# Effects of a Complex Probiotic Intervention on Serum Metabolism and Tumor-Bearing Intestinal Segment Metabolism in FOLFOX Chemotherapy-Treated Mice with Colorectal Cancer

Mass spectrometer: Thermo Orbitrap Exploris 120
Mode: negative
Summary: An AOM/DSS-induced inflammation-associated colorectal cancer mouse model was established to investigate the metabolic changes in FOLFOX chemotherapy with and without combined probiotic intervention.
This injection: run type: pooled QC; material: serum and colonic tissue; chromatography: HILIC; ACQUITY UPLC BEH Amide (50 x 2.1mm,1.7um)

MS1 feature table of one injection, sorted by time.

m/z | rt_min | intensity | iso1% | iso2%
147.066 | 0.92 | 2.5e5 | - | -
673.282 | 0.92 | 2.5e5 | - | -
282.027 | 0.92 | 1.7e5 | - | -
484.194 | 0.92 | 1.7e5 | - | -
122.970 | 0.92 | 1.7e5 | - | -
533.294 | 0.92 | 1.6e5 | - | -
232.975 | 0.92 | 1.5e5 | - | -
271.074 | 0.93 | 3.7e5 | - | -
323.087 | 0.93 | 3.0e5 | - | -
465.245 | 0.93 | 2.9e5 | - | -
468.220 | 0.93 | 2.7e5 | - | -
584.222 | 0.93 | 2.0e5 | - | -
579.239 | 0.93 | 2.0e5 | - | -
281.088 | 0.93 | 1.7e5 | - | -
481.220 | 0.93 | 1.7e5 | - | -
116.928 | 0.94 | 1.7e6 | - | -
329.232 | 0.94 | 1.1e6 | - | -
568.249 | 0.94 | 2.1e5 | - | -
469.256 | 0.94 | 1.8e5 | - | -
565.275 | 0.94 | 1.8e5 | - | -
761.578 | 0.94 | 1.6e5 | - | -
97.040 | 0.95 | 2.3e5 | - | -
121.065 | 0.96 | 2.3e5 | - | -
207.952 | 0.96 | 2.2e5 | - | -
247.058 | 0.96 | 2.2e5 | - | -
288.011 | 0.96 | 1.7e5 | - | -
356.097 | 0.96 | 1.6e5 | - | -
250.032 | 0.96 | 1.4e5 | - | -
183.986 | 0.97 | 1.9e5 | - | -
257.986 | 0.97 | 1.8e5 | - | -
361.052 | 0.97 | 1.6e5 | - | -
237.060 | 0.97 | 1.6e5 | - | -
275.012 | 0.97 | 1.5e5 | - | -
146.965 | 0.98 | 1.8e6 | - | -
202.071 | 0.98 | 1.7e6 | 12 | -
113.024 | 0.98 | 9.5e5 | - | -
131.034 | 0.98 | 8.8e5 | - | -
265.066 | 0.98 | 6.0e5 | - | -
143.991 | 0.98 | 4.2e5 | - | -
272.038 | 0.98 | 4.0e5 | - | -
255.011 | 0.98 | 3.4e5 | - | -
376.087 | 0.98 | 3.3e5 | - | -
262.092 | 0.98 | 3.3e5 | - | -
144.030 | 0.98 | 3.2e5 | - | -
196.985 | 0.98 | 2.6e5 | - | -
187.037 | 0.98 | 1.9e5 | - | -
366.132 | 0.98 | 1.9e5 | - | -
340.088 | 0.98 | 1.8e5 | - | -
159.965 | 0.98 | 1.8e5 | - | -
248.034 | 0.98 | 1.7e5 | - | -
203.011 | 0.98 | 1.6e5 | - | -
201.025 | 0.99 | 1.1e6 | - | -
162.939 | 0.99 | 5.3e5 | - | -
413.055 | 0.99 | 3.0e5 | - | -
323.061 | 0.99 | 2.3e5 | - | -
287.610 | 0.99 | 2.0e5 | - | -
199.959 | 0.99 | 1.8e5 | - | -
270.985 | 0.99 | 1.6e5 | - | -
203.022 | 0.99 | 1.5e5 | - | -
219.977 | 0.99 | 1.5e5 | - | -
156.990 | 1.00 | 1.6e6 | - | -
217.002 | 1.00 | 9.7e5 | - | -
159.029 | 1.00 | 3.5e5 | - | -
114.019 | 1.00 | 3.5e5 | - | -
288.618 | 1.00 | 1.6e5 | - | -
212.040 | 1.02 | 2.1e5 | - | -
112.015 | 1.02 | 1.4e5 | - | -
201.996 | 1.03 | 1.5e5 | - | -
209.066 | 1.04 | 9.2e5 | - | -
135.920 | 1.05 | 7.9e5 | - | -
238.048 | 1.05 | 6.6e5 | - | -
116.972 | 1.05 | 5.3e5 | - | -
137.917 | 1.05 | 2.5e5 | - | -
118.969 | 1.05 | 2.0e5 | - | -
132.946 | 1.05 | 1.7e5 | - | -
449.242 | 1.05 | 1.7e5 | - | -
197.807 | 1.05 | 1.6e5 | - | -
119.946 | 1.06 | 1.7e6 | - | -
134.047 | 1.06 | 8.9e5 | - | -
311.221 | 1.06 | 7.5e5 | 25 | -
209.948 | 1.06 | 7.3e5 | 17 | -
121.943 | 1.06 | 6.2e5 | - | -
340.079 | 1.06 | 5.9e5 | - | -
226.983 | 1.06 | 5.7e5 | - | -
135.894 | 1.06 | 5.6e5 | - | -
303.137 | 1.06 | 5.3e5 | - | -
154.036 | 1.06 | 3.5e5 | - | -
132.900 | 1.06 | 2.5e5 | - | -
342.076 | 1.06 | 2.1e5 | - | -
240.045 | 1.06 | 2.1e5 | - | -
871.579 | 1.06 | 1.8e5 | - | -
253.038 | 1.06 | 1.6e5 | - | -
503.190 | 1.06 | 1.6e5 | - | -
194.056 | 1.06 | 1.5e5 | - | -
150.886 | 1.06 | 1.5e5 | - | -
136.891 | 1.07 | 1.5e6 | - | -
421.215 | 1.07 | 8.1e5 | - | -
227.007 | 1.07 | 7.8e5 | - | -
236.092 | 1.07 | 6.3e5 | - | -
321.094 | 1.07 | 5.0e5 | - | -
820.559 | 1.07 | 4.8e5 | - | -
454.279 | 1.07 | 4.2e5 | - | -
182.929 | 1.07 | 3.6e5 | - | -
329.189 | 1.07 | 3.3e5 | - | -
409.090 | 1.07 | 2.8e5 | - | -
170.023 | 1.07 | 2.5e5 | - | -
501.193 | 1.07 | 2.5e5 | - | -
296.101 | 1.07 | 2.5e5 | - | -
245.006 | 1.07 | 2.5e5 | - | -
166.860 | 1.07 | 2.4e5 | - | -
822.565 | 1.07 | 2.4e5 | 44 | -
152.883 | 1.07 | 2.4e5 | - | -
171.888 | 1.07 | 2.3e5 | - | -
406.207 | 1.07 | 2.3e5 | - | -
339.113 | 1.07 | 2.3e5 | - | -
261.018 | 1.07 | 2.2e5 | - | -
96.969 | 1.07 | 2.0e5 | - | -
413.245 | 1.07 | 1.9e5 | - | -
168.857 | 1.07 | 1.9e5 | - | -
137.891 | 1.07 | 1.8e5 | - | -
168.033 | 1.07 | 1.8e5 | - | -
123.901 | 1.07 | 1.6e5 | - | -
485.220 | 1.07 | 1.5e5 | - | -
367.044 | 1.08 | 1.1e6 | - | -
794.544 | 1.08 | 9.1e5 | 39 | 35
792.528 | 1.08 | 7.5e5 | 57 | -
844.559 | 1.08 | 6.3e5 | 61 | 49
816.528 | 1.08 | 6.2e5 | 59 | 66
737.534 | 1.08 | 4.3e5 | 40 | 24
684.399 | 1.08 | 4.0e5 | 38 | 53
112.895 | 1.08 | 3.4e5 | - | -
144.869 | 1.08 | 2.1e5 | - | -
712.430 | 1.08 | 2.0e5 | - | -
842.542 | 1.08 | 1.7e5 | - | -
749.529 | 1.08 | 1.7e5 | - | -
303.082 | 1.08 | 1.7e5 | - | -
710.414 | 1.08 | 1.6e5 | - | -
840.528 | 1.08 | 1.5e5 | - | -
146.866 | 1.09 | 2.2e5 | - | -
768.527 | 1.09 | 1.6e5 | - | -
200.056 | 1.12 | 9.1e5 | 11 | -
281.014 | 1.12 | 4.0e5 | - | -
328.077 | 1.12 | 2.6e5 | - | -
152.035 | 1.12 | 2.5e5 | - | -
523.107 | 1.12 | 1.7e5 | - | -
640.329 | 1.12 | 1.7e5 | - | -
838.003 | 1.13 | 8.9e5 | 43 | -
140.975 | 1.13 | 7.8e5 | - | -
195.975 | 1.13 | 7.3e5 | - | -
1050.015 | 1.13 | 6.1e5 | 70 | -
193.978 | 1.13 | 5.0e5 | - | -
695.330 | 1.13 | 4.8e5 | - | -
693.999 | 1.13 | 4.0e5 | - | -
838.669 | 1.13 | 3.9e5 | 99 | -
1049.017 | 1.13 | 3.4e5 | - | -
1052.678 | 1.13 | 3.4e5 | 119 | -
785.000 | 1.13 | 3.3e5 | - | -
696.662 | 1.13 | 3.1e5 | - | -
197.972 | 1.13 | 3.0e5 | - | -
835.007 | 1.13 | 3.0e5 | - | -
873.339 | 1.13 | 3.0e5 | - | -
982.007 | 1.13 | 3.0e5 | - | -
110.024 | 1.13 | 2.9e5 | - | -
872.006 | 1.13 | 2.8e5 | - | -
840.999 | 1.13 | 2.7e5 | - | -
1016.012 | 1.13 | 2.5e5 | - | -
462.988 | 1.13 | 2.4e5 | - | -
498.323 | 1.13 | 2.3e5 | - | -
356.981 | 1.13 | 2.1e5 | - | -
328.482 | 1.13 | 2.0e5 | - | -
464.984 | 1.13 | 1.9e5 | - | -
1159.019 | 1.13 | 1.9e5 | - | -
658.663 | 1.13 | 1.9e5 | - | -
927.008 | 1.13 | 1.8e5 | - | -
329.481 | 1.13 | 1.8e5 | - | -
623.994 | 1.13 | 1.8e5 | - | -
330.479 | 1.13 | 1.7e5 | - | -
97.965 | 1.13 | 1.7e5 | - | -
515.990 | 1.13 | 1.5e5 | - | -
301.981 | 1.13 | 1.5e5 | - | -
489.489 | 1.13 | 1.5e5 | - | -
142.972 | 1.14 | 6.3e5 | - | -
70.946 | 1.14 | 5.9e5 | - | -
837.004 | 1.14 | 4.7e5 | 100 | -
72.943 | 1.14 | 4.5e5 | - | -
694.664 | 1.14 | 4.5e5 | - | -
979.345 | 1.14 | 3.6e5 | 38 | -
695.995 | 1.14 | 3.6e5 | - | -
943.011 | 1.14 | 2.8e5 | - | -
89.969 | 1.14 | 2.7e5 | - | -
874.003 | 1.14 | 2.7e5 | - | -
874.670 | 1.14 | 2.4e5 | - | -
692.667 | 1.14 | 2.3e5 | - | -
697.328 | 1.14 | 2.2e5 | - | -
1048.019 | 1.14 | 2.1e5 | - | -
320.063 | 1.14 | 2.0e5 | - | -
875.336 | 1.14 | 1.8e5 | - | -
642.993 | 1.14 | 1.7e5 | - | -
497.657 | 1.14 | 1.7e5 | - | -
517.988 | 1.14 | 1.6e5 | - | -
155.865 | 1.14 | 1.6e5 | - | -
1158.019 | 1.14 | 1.5e5 | - | -
279.021 | 1.15 | 9.2e5 | - | -
87.972 | 1.15 | 3.9e5 | - | -
1054.010 | 1.15 | 3.8e5 | 66 | 47
802.669 | 1.15 | 2.0e5 | - | -
927.671 | 1.15 | 1.9e5 | - | -
498.988 | 1.15 | 1.8e5 | - | -
354.984 | 1.15 | 1.8e5 | - | -
945.342 | 1.15 | 1.7e5 | - | -
355.983 | 1.15 | 1.7e5 | - | -
676.997 | 1.15 | 1.6e5 | - | -
500.320 | 1.15 | 1.6e5 | - | -
834.009 | 1.15 | 1.5e5 | - | -
978.679 | 1.16 | 2.9e5 | - | -
281.018 | 1.16 | 2.8e5 | - | -
1016.677 | 1.16 | 2.7e5 | - | -
144.969 | 1.16 | 2.5e5 | - | -
872.672 | 1.16 | 2.0e5 | - | -
800.670 | 1.16 | 1.8e5 | - | -
1079.014 | 1.16 | 1.7e5 | - | -
1107.014 | 1.16 | 1.7e5 | - | -
836.671 | 1.17 | 3.9e5 | - | -
693.333 | 1.17 | 3.4e5 | - | -
835.340 | 1.17 | 2.5e5 | - | -
499.654 | 1.17 | 1.9e5 | - | -
926.342 | 1.17 | 1.9e5 | - | -
840.667 | 1.17 | 1.6e5 | - | -
783.003 | 1.18 | 2.4e5 | - | -
1103.023 | 1.18 | 1.7e5 | 81 | -
369.059 | 1.19 | 9.0e5 | - | -
980.676 | 1.19 | 3.4e5 | - | -
1012.762 | 1.19 | 2.2e5 | - | -
1014.016 | 1.19 | 2.2e5 | - | -
1035.011 | 1.19 | 1.9e5 | - | -
835.508 | 1.19 | 1.9e5 | - | -
977.348 | 1.19 | 1.7e5 | - | -
284.087 | 1.19 | 1.5e5 | - | -
410.085 | 1.20 | 1.0e6 | 18 | -
329.232 | 1.20 | 6.2e5 | - | -
279.011 | 1.20 | 4.8e5 | - | -
420.222 | 1.20 | 4.7e5 | - | -
1051.347 | 1.20 | 4.7e5 | 30 | -
1018.009 | 1.20 | 2.7e5 | - | -
1035.676 | 1.20 | 1.9e5 | - | -
228.980 | 1.20 | 1.8e5 | - | -
257.077 | 1.20 | 1.7e5 | - | -
1080.514 | 1.20 | 1.7e5 | - | -
126.987 | 1.20 | 1.6e5 | - | -
422.219 | 1.20 | 1.6e5 | - | -
1018.674 | 1.20 | 1.6e5 | - | -
944.258 | 1.20 | 1.5e5 | - | -
272.070 | 1.20 | 1.5e5 | - | -
119.976 | 1.21 | 1.9e6 | - | -
223.996 | 1.21 | 1.0e6 | - | -
85.029 | 1.21 | 7.7e5 | - | -
205.028 | 1.21 | 4.5e5 | - | -
225.993 | 1.21 | 4.4e5 | - | -
365.209 | 1.21 | 4.3e5 | - | -
228.977 | 1.21 | 2.9e5 | - | -
198.026 | 1.21 | 2.7e5 | - | -
229.008 | 1.21 | 2.5e5 | - | -
1014.682 | 1.21 | 2.4e5 | - | -
270.074 | 1.21 | 2.3e5 | - | -
138.970 | 1.21 | 1.8e5 | - | -
156.066 | 1.21 | 1.4e5 | - | -
259.021 | 1.23 | 1.5e6 | - | -
340.079 | 1.23 | 6.4e5 | - | -
527.321 | 1.23 | 4.5e5 | 49 | -
83.013 | 1.23 | 4.4e5 | - | -
276.028 | 1.23 | 3.4e5 | - | -
277.013 | 1.23 | 3.0e5 | - | -
130.889 | 1.23 | 2.9e5 | - | -
174.001 | 1.23 | 2.9e5 | - | -
304.895 | 1.23 | 2.6e5 | - | -
1048.685 | 1.23 | 2.3e5 | - | -
351.216 | 1.23 | 2.1e5 | - | -
1033.680 | 1.23 | 2.1e5 | - | -
245.077 | 1.23 | 2.1e5 | - | -
978.015 | 1.23 | 2.0e5 | - | -
266.921 | 1.23 | 2.0e5 | - | -
231.044 | 1.23 | 1.9e5 | - | -
1018.273 | 1.23 | 1.8e5 | 77 | 74
268.918 | 1.23 | 1.7e5 | - | -
1077.520 | 1.23 | 1.5e5 | - | -
341.205 | 1.23 | 1.5e5 | - | -
148.028 | 1.23 | 1.4e5 | - | -
369.226 | 1.24 | 1.6e6 | 23 | -
172.004 | 1.24 | 7.8e5 | - | -
208.001 | 1.24 | 6.0e5 | 21 | 22
240.018 | 1.24 | 3.7e5 | - | -
980.010 | 1.24 | 3.3e5 | - | -
1049.350 | 1.24 | 3.2e5 | - | -
981.341 | 1.24 | 3.0e5 | - | -
192.989 | 1.24 | 2.7e5 | - | -
211.108 | 1.24 | 2.5e5 | - | -
172.024 | 1.24 | 2.4e5 | - | -
982.673 | 1.24 | 2.0e5 | - | -
1032.351 | 1.24 | 1.9e5 | - | -
1054.677 | 1.24 | 1.9e5 | - | -
243.027 | 1.24 | 1.8e5 | - | -
731.998 | 1.24 | 1.8e5 | - | -
1033.016 | 1.24 | 1.7e5 | - | -
266.042 | 1.24 | 1.7e5 | - | -
82.954 | 1.24 | 1.5e5 | - | -
92.025 | 1.25 | 1.1e6 | - | -
261.018 | 1.25 | 4.6e5 | - | -
942.012 | 1.25 | 3.5e5 | - | -
286.924 | 1.25 | 3.1e5 | - | -
329.151 | 1.25 | 2.8e5 | - | -
387.192 | 1.25 | 2.3e5 | - | -
192.022 | 1.25 | 1.5e5 | - | -
135.025 | 1.26 | 9.9e5 | - | -
836.006 | 1.26 | 6.6e5 | - | -
839.999 | 1.26 | 4.2e5 | - | -
199.001 | 1.26 | 3.3e5 | - | -
198.017 | 1.26 | 2.6e5 | - | -
166.007 | 1.26 | 2.2e5 | - | -
1077.019 | 1.26 | 2.1e5 | - | -
215.032 | 1.26 | 2.1e5 | - | -
193.024 | 1.26 | 2.0e5 | - | -
784.002 | 1.26 | 1.8e5 | - | -
917.509 | 1.26 | 1.8e5 | - | -
1107.015 | 1.26 | 1.6e5 | - | -
180.990 | 1.26 | 1.5e5 | - | -
303.011 | 1.26 | 1.5e5 | - | -
226.983 | 1.27 | 5.1e5 | - | -
945.507 | 1.27 | 4.4e5 | 87 | 52
1050.681 | 1.27 | 3.1e5 | - | -
1053.343 | 1.27 | 2.9e5 | - | -
317.223 | 1.27 | 2.3e5 | - | -
801.336 | 1.27 | 1.6e5 | - | -
944.676 | 1.27 | 1.6e5 | - | -
333.206 | 1.27 | 1.5e5 | - | -
979.014 | 1.27 | 1.5e5 | - | -
1052.011 | 1.28 | 5.9e5 | - | -
282.085 | 1.28 | 2.6e5 | - | -
835.008 | 1.28 | 2.1e5 | - | -
1079.013 | 1.28 | 1.9e5 | 82 | -
1034.345 | 1.28 | 1.9e5 | - | -
363.208 | 1.28 | 1.8e5 | - | -
839.501 | 1.28 | 1.7e5 | - | -
1031.681 | 1.28 | 1.6e5 | - | -
946.259 | 1.28 | 1.6e5 | - | -
931.260 | 1.28 | 1.5e5 | 64 | -
981.010 | 1.28 | 1.5e5 | - | -
944.758 | 1.28 | 1.5e5 | 89 | -
261.006 | 1.29 | 4.7e5 | - | -
837.504 | 1.29 | 3.2e5 | - | -
943.510 | 1.29 | 3.0e5 | - | -
692.668 | 1.29 | 1.9e5 | - | -
1104.519 | 1.29 | 1.5e5 | 142 | -
659.994 | 1.29 | 1.5e5 | - | -
1011.763 | 1.29 | 1.4e5 | - | -
836.505 | 1.30 | 3.0e5 | - | -
942.514 | 1.30 | 1.8e5 | - | -
697.327 | 1.30 | 1.7e5 | - | -
128.035 | 1.31 | 4.9e5 | - | -
339.208 | 1.31 | 4.3e5 | - | -
1015.346 | 1.31 | 2.6e5 | - | -
315.208 | 1.31 | 2.2e5 | - | -
1106.015 | 1.31 | 2.0e5 | - | -
729.999 | 1.31 | 1.5e5 | - | -
944.009 | 1.33 | 5.5e5 | 83 | -
946.006 | 1.33 | 4.4e5 | - | -
167.016 | 1.33 | 2.3e5 | - | -
254.069 | 1.34 | 3.8e5 | - | -
131.071 | 1.34 | 3.4e5 | - | -
223.975 | 1.34 | 2.7e5 | - | -
255.047 | 1.35 | 1.7e6 | - | -
236.092 | 1.35 | 1.3e6 | - | -
321.093 | 1.35 | 7.4e5 | - | -
225.006 | 1.35 | 6.9e5 | - | -
129.996 | 1.35 | 5.1e5 | - | -
377.256 | 1.35 | 3.8e5 | - | -
597.302 | 1.35 | 2.3e5 | - | -
157.908 | 1.35 | 2.2e5 | - | -
361.200 | 1.35 | 2.0e5 | - | -
469.225 | 1.35 | 2.0e5 | - | -
136.891 | 1.36 | 1.9e6 | - | -
119.976 | 1.36 | 1.9e6 | - | -
405.203 | 1.36 | 1.7e6 | 22 | 33
353.232 | 1.36 | 1.6e6 | 23 | -
208.028 | 1.36 | 1.6e6 | - | -
221.029 | 1.36 | 1.4e6 | - | -
117.019 | 1.36 | 1.4e6 | - | -
329.189 | 1.36 | 1.0e6 | - | -
189.003 | 1.36 | 1.0e6 | - | -
556.302 | 1.36 | 9.6e5 | 36 | -
147.029 | 1.36 | 9.5e5 | - | -
794.544 | 1.36 | 8.3e5 | 41 | 40
792.529 | 1.36 | 8.0e5 | 58 | -
135.894 | 1.36 | 7.1e5 | - | -
844.559 | 1.36 | 7.0e5 | 49 | 39
816.529 | 1.36 | 6.8e5 | 44 | -
286.924 | 1.36 | 6.8e5 | - | -
295.111 | 1.36 | 6.5e5 | - | -
140.986 | 1.36 | 6.5e5 | - | -
476.276 | 1.36 | 5.7e5 | 29 | -
96.922 | 1.36 | 5.6e5 | - | -
